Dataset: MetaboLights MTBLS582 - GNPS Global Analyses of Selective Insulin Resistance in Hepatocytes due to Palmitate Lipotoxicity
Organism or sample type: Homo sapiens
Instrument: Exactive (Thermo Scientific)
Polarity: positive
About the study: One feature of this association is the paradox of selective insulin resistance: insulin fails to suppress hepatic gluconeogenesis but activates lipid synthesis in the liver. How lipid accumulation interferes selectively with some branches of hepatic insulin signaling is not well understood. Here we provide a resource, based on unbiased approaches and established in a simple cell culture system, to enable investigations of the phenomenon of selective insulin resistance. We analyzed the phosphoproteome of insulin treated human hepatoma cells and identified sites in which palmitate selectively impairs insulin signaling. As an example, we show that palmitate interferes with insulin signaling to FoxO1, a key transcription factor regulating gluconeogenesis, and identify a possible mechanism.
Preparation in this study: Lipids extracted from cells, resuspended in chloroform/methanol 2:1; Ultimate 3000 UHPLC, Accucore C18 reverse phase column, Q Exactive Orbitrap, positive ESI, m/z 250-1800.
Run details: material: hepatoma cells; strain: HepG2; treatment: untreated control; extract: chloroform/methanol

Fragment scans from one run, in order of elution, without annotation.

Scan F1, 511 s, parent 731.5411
strong (>30%): 184.073
medium (5-30%): 185.077 86.097 125.000

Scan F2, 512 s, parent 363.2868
strong (>30%): 363.286 90.977 158.964
medium (5-30%): 89.060 321.239
weak (<5%): 92.111 92.105 164.920 80.949 118.998 85.102 352.125

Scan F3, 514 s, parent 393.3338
strong (>30%): 217.018 149.023 150.027 393.334 151.028
medium (5-30%): 92.110 92.104 89.061
weak (<5%): 85.101 167.034 381.399 275.154 94.120 101.079

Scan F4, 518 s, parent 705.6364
strong (>30%): 184.073 705.638
medium (5-30%): 185.077 86.097 92.108
weak (<5%): 125.000

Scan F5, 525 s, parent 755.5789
strong (>30%): 413.266 146.982 365.303 184.074
medium (5-30%): 572.473 301.140 86.097 92.108 550.487 577.548 262.923
weak (<5%): 162.858 75.001

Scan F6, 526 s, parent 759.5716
strong (>30%): 184.073
medium (5-30%): 185.077 86.097 125.000

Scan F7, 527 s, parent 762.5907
strong (>30%): 184.073
medium (5-30%): 185.077 186.077 86.097 92.109
weak (<5%): 125.000

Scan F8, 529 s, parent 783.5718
strong (>30%): 184.073
medium (5-30%): 185.076 146.981 86.097 125.000 92.106 441.297
weak (<5%): 365.302 600.501

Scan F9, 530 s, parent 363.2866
strong (>30%): 363.286 90.977 158.964
medium (5-30%): 89.060
weak (<5%): 321.239 92.107 226.952 80.949 251.746 144.918 115.896 84.912

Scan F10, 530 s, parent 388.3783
strong (>30%): 89.060 133.086 116.968 195.036
medium (5-30%): 177.113 92.106 247.242 92.111 194.935 260.783 94.921 182.051 220.755 175.790
weak (<5%): 96.053 185.992

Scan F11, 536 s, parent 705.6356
strong (>30%): 184.073 705.638
medium (5-30%): 185.077 86.097 125.000
weak (<5%): 92.107 89.060

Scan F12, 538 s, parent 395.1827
strong (>30%): 395.183
medium (5-30%): 92.106
weak (<5%): 211.222

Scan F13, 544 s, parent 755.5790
strong (>30%): 413.266 146.982 365.303 184.073 572.479
medium (5-30%): 92.109 301.139 550.490 86.097 280.002 272.235 170.036 453.555
weak (<5%): 256.007 82.938 114.980

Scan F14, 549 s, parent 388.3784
strong (>30%): 89.060 133.086 195.036
medium (5-30%): 116.968 92.109 177.113 371.228
weak (<5%): 105.879

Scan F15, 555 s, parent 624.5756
strong (>30%): 308.291 309.297 324.286 325.290 307.311 323.306 606.567
medium (5-30%): 226.951 342.318 92.110 325.325 92.105 341.315 326.324 216.924 307.279 158.964 588.547 352.899 306.277 372.303 402.746 139.078

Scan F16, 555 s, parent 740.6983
strong (>30%): 92.109 313.274 599.503
medium (5-30%): 89.061 406.817 90.978

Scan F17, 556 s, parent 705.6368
strong (>30%): 184.073 705.639
medium (5-30%): 185.077 86.097
weak (<5%): 125.000

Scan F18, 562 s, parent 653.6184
strong (>30%): 336.326 308.295 353.352 325.321 307.310
medium (5-30%): 617.598 335.341 92.108
weak (<5%): 458.920 163.075 626.475 479.875 214.985 118.856 120.885 172.906 224.124

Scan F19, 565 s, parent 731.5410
strong (>30%): 184.073
medium (5-30%): 185.077 86.097
weak (<5%): 125.000 92.107

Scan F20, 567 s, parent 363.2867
strong (>30%): 363.287 90.977 158.964
medium (5-30%): 321.240
weak (<5%): 92.109 89.060 164.921 149.023 246.095

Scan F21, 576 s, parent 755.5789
strong (>30%): 413.265 146.982 365.302 184.073
medium (5-30%): 572.471 86.097 550.493 301.141 92.105 92.111 365.344 382.046 741.590
weak (<5%): 81.071 333.714 362.942 87.100

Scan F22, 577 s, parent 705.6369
strong (>30%): 184.073 705.638
medium (5-30%): 185.077 86.097 125.000

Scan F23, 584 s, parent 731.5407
strong (>30%): 184.073
medium (5-30%): 185.077 86.097 125.000

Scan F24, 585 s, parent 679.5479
strong (>30%): 184.073 679.548
medium (5-30%): 185.077 100.113 92.107 381.384 661.621 397.379 643.613
weak (<5%): 379.284 86.097 125.000 323.257 364.358 251.729 432.734

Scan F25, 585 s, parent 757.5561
strong (>30%): 184.073
medium (5-30%): 92.108 86.097 185.077
weak (<5%): 125.000 146.982 414.271 478.491 549.521 389.109 434.320

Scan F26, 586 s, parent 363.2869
strong (>30%): 363.287 90.977 158.964
medium (5-30%): 89.060
weak (<5%): 92.107 149.024 164.920 226.952 181.018 80.949 251.047 85.102 289.044 87.078 181.035 247.113 193.938

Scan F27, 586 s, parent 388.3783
strong (>30%): 89.060 133.086 116.968 195.036
medium (5-30%): 92.106 177.112 354.261 95.981

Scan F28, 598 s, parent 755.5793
strong (>30%): 413.266 146.982 365.302 184.073
medium (5-30%): 572.470 86.097 92.107 550.490 696.463 301.139
weak (<5%): 437.920 554.862

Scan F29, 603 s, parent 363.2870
strong (>30%): 363.287 90.977 158.964
medium (5-30%): 89.060 321.241
weak (<5%): 92.109 226.951 164.921 133.086 314.998 123.058 127.053

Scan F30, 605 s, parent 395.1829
strong (>30%): 395.182
medium (5-30%): 92.110
weak (<5%): 146.874 379.330 113.013 106.070 135.940 91.055

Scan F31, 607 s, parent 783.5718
strong (>30%): 184.073
medium (5-30%): 441.297 185.077 146.982 86.097 365.303 600.502 578.522 125.000
weak (<5%): 92.107

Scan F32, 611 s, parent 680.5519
strong (>30%): 680.552
medium (5-30%): 184.073 92.107 185.077 662.623
weak (<5%): 380.285 186.078 382.387 486.594 90.977 83.044

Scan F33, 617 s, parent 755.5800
strong (>30%): 413.266 146.982 184.073 365.304 572.471
medium (5-30%): 86.097 550.488 301.140 571.470 92.108 669.636 398.441 141.871 147.986 395.873
weak (<5%): 81.070

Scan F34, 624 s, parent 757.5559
strong (>30%): 184.073
medium (5-30%): 86.097 185.077 92.111 146.982
weak (<5%): 405.747 495.381

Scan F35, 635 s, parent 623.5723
strong (>30%): 308.295 324.290 323.305 325.321 307.310
medium (5-30%): 341.315 306.280 605.560 587.547 305.294
weak (<5%): 92.107 548.976 481.263

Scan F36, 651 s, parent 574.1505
strong (>30%): 295.041 262.082 293.045 184.034 294.048 260.065 448.116 264.076 263.085
medium (5-30%): 185.037 261.071 186.030 446.114 229.101 447.119 89.060 259.057 92.111
weak (<5%): 214.999 216.993 92.105 186.040 85.102 186.045 372.085 217.016 216.001 133.086

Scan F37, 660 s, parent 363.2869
strong (>30%): 363.287 90.977 158.964
medium (5-30%): 89.060 92.105
weak (<5%): 321.239 92.111 149.023

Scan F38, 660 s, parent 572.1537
strong (>30%): 293.045 262.081 184.034 260.065
medium (5-30%): 446.115 214.998 261.073 229.101
weak (<5%): 259.058 185.042 370.084 183.026

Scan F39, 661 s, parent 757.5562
strong (>30%): 184.073
medium (5-30%): 86.097 185.076 92.110 146.981

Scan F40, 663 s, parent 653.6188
strong (>30%): 336.326 308.294 335.342 307.310 325.320 353.352
medium (5-30%): 92.110 617.602 545.895
weak (<5%): 627.769 295.292 89.060 107.049 142.838

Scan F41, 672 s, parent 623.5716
strong (>30%): 308.295 324.289 323.305 325.320
medium (5-30%): 307.310 341.315 306.280 605.557 587.548
weak (<5%): 92.110 305.295 252.271 255.788

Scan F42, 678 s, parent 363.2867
strong (>30%): 363.286 90.977 158.964
medium (5-30%): 89.060 92.110
weak (<5%): 321.239 149.023 149.059 85.102

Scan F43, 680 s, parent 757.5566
strong (>30%): 184.073
medium (5-30%): 185.076 86.097 125.000 146.982
weak (<5%): 92.110

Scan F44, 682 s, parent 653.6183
strong (>30%): 308.295 336.325 325.320
medium (5-30%): 335.342 307.310 353.351 92.109 617.595 89.060
weak (<5%): 584.399 140.852 92.104 450.394 405.689 254.303 428.420

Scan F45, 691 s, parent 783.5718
strong (>30%): 184.073
medium (5-30%): 146.982 86.097 185.077 600.502 125.000 441.294 578.516
weak (<5%): 92.110 724.494 599.496

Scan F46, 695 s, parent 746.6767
strong (>30%): 184.073 384.325
medium (5-30%): 401.353 198.089 86.097 665.597
weak (<5%): 131.086 125.000 105.070 92.109 355.298 139.015 117.070

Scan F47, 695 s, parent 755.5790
strong (>30%): 146.982 413.266 184.074 572.472 365.304 86.097 92.108
medium (5-30%): 550.488 696.467 301.142 140.013 418.411 81.071 122.119

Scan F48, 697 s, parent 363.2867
strong (>30%): 363.287 90.977 158.964
medium (5-30%): 321.239 89.060
weak (<5%): 92.106 149.023 81.006 218.130

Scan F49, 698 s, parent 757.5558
strong (>30%): 184.073
medium (5-30%): 185.077 86.097 92.107 146.982
weak (<5%): 125.000

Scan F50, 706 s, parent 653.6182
strong (>30%): 308.294 336.326 325.319 353.351 617.594 307.310
medium (5-30%): 335.341 92.108 649.947

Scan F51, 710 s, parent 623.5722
strong (>30%): 308.295 324.289 323.306 325.322
medium (5-30%): 307.310 306.279 341.316 605.556 92.109
weak (<5%): 587.550 305.295 296.742 576.981 461.127 326.684 350.901 254.990 362.137 82.001
